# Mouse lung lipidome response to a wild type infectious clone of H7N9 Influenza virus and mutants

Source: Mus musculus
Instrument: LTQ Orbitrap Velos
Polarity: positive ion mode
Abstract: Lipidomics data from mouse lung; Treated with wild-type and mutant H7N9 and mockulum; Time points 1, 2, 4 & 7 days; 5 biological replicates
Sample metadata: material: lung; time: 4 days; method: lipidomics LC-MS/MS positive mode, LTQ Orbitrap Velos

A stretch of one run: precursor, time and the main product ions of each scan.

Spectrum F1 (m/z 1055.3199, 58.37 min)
strong (>30%): 433.221 505.386 1037.978
medium (5-30%): 355.103 356.066 356.969 415.324 419.368 538.575 645.623 672.620 683.539 745.576 784.805 789.644 827.763 953.684 980.343 995.747 1002.984 1021.793 1037.266
weak (<5%): 326.037 342.021 503.144 506.748 743.671 788.341 928.066

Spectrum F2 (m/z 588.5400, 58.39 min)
strong (>30%): 262.252
medium (5-30%): 250.251 280.262
weak (<5%): 100.111 283.263 527.006 570.568

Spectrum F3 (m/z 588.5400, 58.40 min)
strong (>30%): 262.179 314.241 315.221 553.510 570.519 571.503
medium (5-30%): 280.311 313.277 326.279 558.603

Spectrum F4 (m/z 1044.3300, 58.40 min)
strong (>30%): 268.008 281.106 282.041 283.026 356.155 357.080 358.146 429.190 430.134 431.078 432.032 504.221 505.238 967.265 981.505 1026.910
medium (5-30%): 268.992 284.054 285.124 324.956 341.059 343.103 355.153 372.193 373.278 503.147 506.040 507.134 578.443 829.808 855.218 860.742 910.882 980.799 983.875 1026.032

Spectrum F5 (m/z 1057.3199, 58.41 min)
strong (>30%): 433.250 434.260 1038.713
medium (5-30%): 250.067 314.201 355.043 356.264 365.198 407.246 414.430 417.423 487.355 505.198 506.195 610.183 646.769 664.698 723.831 742.975 743.761 744.511 745.589 773.755 782.697 788.629 800.667 853.518 858.797 941.866 996.979 997.966 1003.817 1012.942 1016.143 1022.918 1039.969

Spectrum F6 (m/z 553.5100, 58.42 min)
strong (>30%): 239.180 240.174
medium (5-30%): 123.075 137.060 138.086 151.050 221.146 222.164 241.162
weak (<5%): 124.049 125.071 139.095 165.089 166.148

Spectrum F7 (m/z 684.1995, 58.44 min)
strong (>30%): 221.083 341.017 355.069 359.027 429.087
medium (5-30%): 149.044 167.055 223.062 225.042 239.094 281.050 285.009 299.061 400.983 418.993 475.001

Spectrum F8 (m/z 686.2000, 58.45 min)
strong (>30%): 149.044 221.083 225.042 341.016 342.017 343.014 355.069 356.069 357.066 359.027 360.028 361.025 429.087 430.088 431.085
medium (5-30%): 151.041 167.055 222.083 223.079 226.042 227.038 239.094 240.095 241.091 281.050 283.048 285.009 286.009 287.005 299.060 300.061 301.058 400.984 402.982 420.991 477.001

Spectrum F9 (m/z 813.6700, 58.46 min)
strong (>30%): 184.046 753.610
medium (5-30%): 185.027 186.045 628.601 754.632 794.763 795.728
weak (<5%): 629.700 752.681

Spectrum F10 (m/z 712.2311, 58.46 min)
strong (>30%): 266.283
medium (5-30%): 294.314 341.017 355.073 371.036 429.088
weak (<5%): 106.076 238.168 282.798 356.759 369.355 369.427 424.883

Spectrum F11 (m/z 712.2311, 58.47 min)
strong (>30%): 266.216 429.071 439.368 587.616 593.027 666.640 667.592 694.530 695.451
medium (5-30%): 281.035 294.323 311.319 355.125 367.339 371.012 425.410 430.143 438.375 453.410 467.404 503.132 537.551 551.589 565.615 582.455 588.691 589.612 591.422 613.682 614.732 651.366 653.550 654.589 669.494 676.602 693.612

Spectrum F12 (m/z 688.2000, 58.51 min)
strong (>30%): 149.044 221.083 343.014 357.066 359.031 360.027 361.024 362.024 363.022
medium (5-30%): 151.041 167.054 222.083 223.080 225.042 226.042 227.038 239.094 240.095 241.091 281.050 283.047 285.008 286.008 287.006 301.057 341.016 342.017 344.015 345.012 355.068 356.069 358.067 402.981 431.085 432.086 433.082

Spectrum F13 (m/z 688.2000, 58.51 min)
strong (>30%): 431.131 432.117 433.110
medium (5-30%): 343.028 344.012 345.013 355.132 356.071 357.070 358.099 359.059 429.086 430.108 671.582
weak (<5%): 223.111 341.067 342.047 447.182 448.833

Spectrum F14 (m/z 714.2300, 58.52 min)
strong (>30%): 266.290 283.258 431.212 669.266 696.869
medium (5-30%): 152.140 195.094 219.232 237.146 267.331 282.020 295.265 309.309 331.261 342.170 357.069 377.352 378.286 407.284 415.333 442.243 447.040 449.236 469.472 489.545 505.255 533.086 538.529 595.331 615.429 622.629 652.756 654.389 659.419 695.264 697.683

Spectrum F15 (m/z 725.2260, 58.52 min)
strong (>30%): 364.293 601.555 602.540 683.609
medium (5-30%): 363.359 365.306 390.305 579.581 580.649 585.614 628.690 666.549 667.528 681.500 682.614 707.831 708.564
weak (<5%): 453.276 627.651

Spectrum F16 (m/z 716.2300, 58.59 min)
strong (>30%): 339.360 364.250 378.320 575.559 698.693
medium (5-30%): 184.057 283.262 309.339 310.361 353.408 379.170 390.405 392.309 404.452 431.116 449.069 554.414 609.337 639.441 653.689 656.946 670.725 681.573 697.684
weak (<5%): 321.341 365.133 430.132 503.538 547.497 573.952 596.601 610.701 637.715 667.821 669.434 683.060

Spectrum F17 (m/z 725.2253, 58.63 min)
strong (>30%): 601.579
medium (5-30%): 362.435 364.311 365.326 579.597 600.819 624.540 627.583 666.429 680.768 681.654 682.621 707.577
weak (<5%): 578.544 706.746

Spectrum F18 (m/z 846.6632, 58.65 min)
strong (>30%): 661.755 705.701 787.582 803.569
medium (5-30%): 183.985 684.742 723.724 783.830 786.663 788.669 790.382 801.861 810.869 828.761 829.855
weak (<5%): 399.197 564.347 590.461 640.478 641.448 660.790 663.692 729.640 759.053 773.547 784.792 811.950

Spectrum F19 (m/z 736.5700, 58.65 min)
strong (>30%): 184.072
medium (5-30%): 185.076 186.077

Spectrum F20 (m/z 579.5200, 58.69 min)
strong (>30%): 239.206 240.228 265.239 266.251 267.256
medium (5-30%): 123.025 135.064 136.068 137.068 149.077 150.124 151.088 163.111 165.169 222.246 241.188 247.199 248.199 249.243 313.267 314.296 315.348 321.326 322.301 323.261 504.483 505.573
weak (<5%): 121.148 124.127 125.152 138.152 152.172 153.168 166.181 177.170 221.229

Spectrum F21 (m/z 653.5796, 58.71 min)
strong (>30%): 313.259 341.232 355.312 356.234 369.289 379.271 380.261 548.483 576.522 608.526 635.569 636.536
medium (5-30%): 203.173 263.288 297.289 311.241 339.278 342.071 371.367 381.095 387.186 396.218 397.350 407.343 408.385 415.336 547.556 550.486 555.453 577.399 579.585 589.790 590.539 593.464 595.517 597.326

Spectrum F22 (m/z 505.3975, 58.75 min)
strong (>30%): 487.469
medium (5-30%): 235.202 281.200 283.119 417.234 431.354 442.312 445.461 447.412 459.703 460.440 469.551 486.523 488.529 489.398
weak (<5%): 111.125 151.196 230.258 249.264 267.238 282.265 295.282 305.328 333.320 379.245 387.297 405.347 407.390 497.040

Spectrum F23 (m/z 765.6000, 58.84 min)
strong (>30%): 184.072 185.076
medium (5-30%): 186.077

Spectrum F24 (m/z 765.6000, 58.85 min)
strong (>30%): 183.969 184.998
medium (5-30%): 185.992 624.642
weak (<5%): 186.936 747.731

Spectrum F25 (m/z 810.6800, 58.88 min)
strong (>30%): 146.981 184.072 605.547 627.528
medium (5-30%): 751.519
weak (<5%): 124.999 264.268 467.251

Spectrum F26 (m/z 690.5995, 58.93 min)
strong (>30%): 184.072
medium (5-30%): 131.011 191.056 194.116 220.095 251.031 274.838 282.229 313.996 314.975 334.189 338.998 371.130 396.113 520.752 648.043 660.967

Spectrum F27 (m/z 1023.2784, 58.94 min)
strong (>30%): 339.384 349.225 621.773 712.393 784.753 796.937 797.650 810.690 836.879 911.804 950.740 986.373 1005.531 1010.877
medium (5-30%): 373.115 426.796 491.433 492.458 551.655 568.602 600.880 653.237 674.721 684.218 688.358 702.833 762.659 774.486 842.931 858.924 911.082 913.178 964.450 987.611 990.761 1007.796

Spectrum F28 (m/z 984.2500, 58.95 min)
strong (>30%): 281.131 341.132 355.144 356.087 357.074 371.149 372.132 373.132 429.107 431.162 445.116 446.058 447.099
medium (5-30%): 265.015 267.043 267.994 269.045 282.106 283.150 299.090 325.057 327.031 342.064 343.084 415.128 430.198 503.677 519.306 520.313 521.363 595.147 731.625 811.852 923.996 965.901 967.077

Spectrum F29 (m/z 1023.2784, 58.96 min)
strong (>30%): 701.523 851.843 860.571 861.771 936.140 963.914 1005.048 1005.887
medium (5-30%): 429.310 447.349 519.609 587.465 615.661 622.429 627.458 681.601 715.448 723.469 725.085 737.625 741.593 743.635 745.486 752.715 785.779 810.600 812.692 813.553 834.685 842.473 887.799 903.233 938.628 965.796 972.948 990.052

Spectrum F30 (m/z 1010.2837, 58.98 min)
strong (>30%): 341.090 355.128 371.085 445.148 991.993
medium (5-30%): 255.105 265.098 267.075 281.047 312.300 325.163 429.238 431.374 433.385 460.420 503.186 519.313 566.114 593.542 654.057 670.517 695.450 696.766 728.665 729.601 769.621 786.939 824.856 832.714 888.996 894.645 899.295 947.920 949.648 951.119 992.827

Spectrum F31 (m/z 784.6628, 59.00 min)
strong (>30%): 146.981 184.072 579.531 601.513
medium (5-30%): 725.503
weak (<5%): 441.235

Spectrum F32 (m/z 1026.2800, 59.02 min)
strong (>30%): 282.275 355.115 409.457 586.778 631.809 676.760 746.830 786.468 810.788 854.619 902.773 912.680 948.945 965.911 966.654 982.002 983.028 1007.754
medium (5-30%): 509.213 534.629 628.708 740.867 745.645 768.730 783.503 798.716 807.926 821.977 844.790 880.485 906.837 938.230 950.410 967.854 980.051 1008.759

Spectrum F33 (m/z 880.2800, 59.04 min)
strong (>30%): 237.078
medium (5-30%): 238.079 239.075 311.096
weak (<5%): 163.059 223.063

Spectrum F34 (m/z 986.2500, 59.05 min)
strong (>30%): 252.973 281.140 282.076 283.079 341.072 342.199 355.144 356.193 357.161 371.161 372.202 373.226 431.178 433.081 445.134 446.322 447.274 448.125 967.953
medium (5-30%): 267.118 268.071 268.991 285.166 325.140 327.043 343.074 344.147 358.261 359.200 374.208 417.133 429.316 507.435 521.260 926.010 968.869

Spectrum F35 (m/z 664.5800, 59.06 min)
strong (>30%): 342.283 608.429 647.602
medium (5-30%): 287.214 288.206 309.222 311.263 341.267 343.281 362.331 552.372 607.428 629.574 646.758
weak (<5%): 270.240 289.207 361.262 363.283 551.352 609.068

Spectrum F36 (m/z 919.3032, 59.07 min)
strong (>30%): 757.608 783.580 831.660 834.768 857.812 859.792 860.711 861.807 901.768
medium (5-30%): 311.238 329.169 379.344 396.364 506.439 517.604 561.843 563.346 609.593 616.939 654.675 673.593 681.583 712.840 736.754 797.800 821.441 830.861 832.707 837.861 842.221 845.818 855.986 874.913 875.903 883.711 900.955

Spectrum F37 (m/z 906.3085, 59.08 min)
strong (>30%): 429.123 824.607 829.120 888.764
medium (5-30%): 266.994 281.115 299.988 341.033 355.091 504.364 505.488 506.352 603.482 607.097 645.611 727.770 770.389 784.703 786.641 791.692 810.840 819.378 820.601 821.779 831.565 842.836 845.004 845.726 846.687 847.797 848.898 860.979 861.659 870.759 887.722 889.735

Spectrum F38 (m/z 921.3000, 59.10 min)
strong (>30%): 785.704 810.756 836.923
medium (5-30%): 347.289 427.359 469.351 485.455 501.446 507.273 532.518 625.395 635.396 658.841 663.650 669.755 685.504 748.792 753.655 758.957 759.756 775.660 776.668 784.811 809.589 824.905 832.767 834.400 843.455 858.646 861.728 862.505 864.153 875.838 903.557 904.815
weak (<5%): 391.278

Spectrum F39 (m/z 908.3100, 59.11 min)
strong (>30%): 355.021 371.145 826.735 831.233 890.580
medium (5-30%): 266.854 283.008 303.982 340.978 429.086 431.181 445.139 544.397 619.533 622.609 651.248 709.446 716.375 723.652 799.090 803.713 810.941 812.731 819.607 824.696 826.000 827.870 840.699 848.721 849.682 850.800 851.600 872.488 873.855 889.459 891.668

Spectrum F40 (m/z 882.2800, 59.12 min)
strong (>30%): 237.078 238.078 239.075
medium (5-30%): 240.076 311.097
weak (<5%): 163.060 241.071 313.092
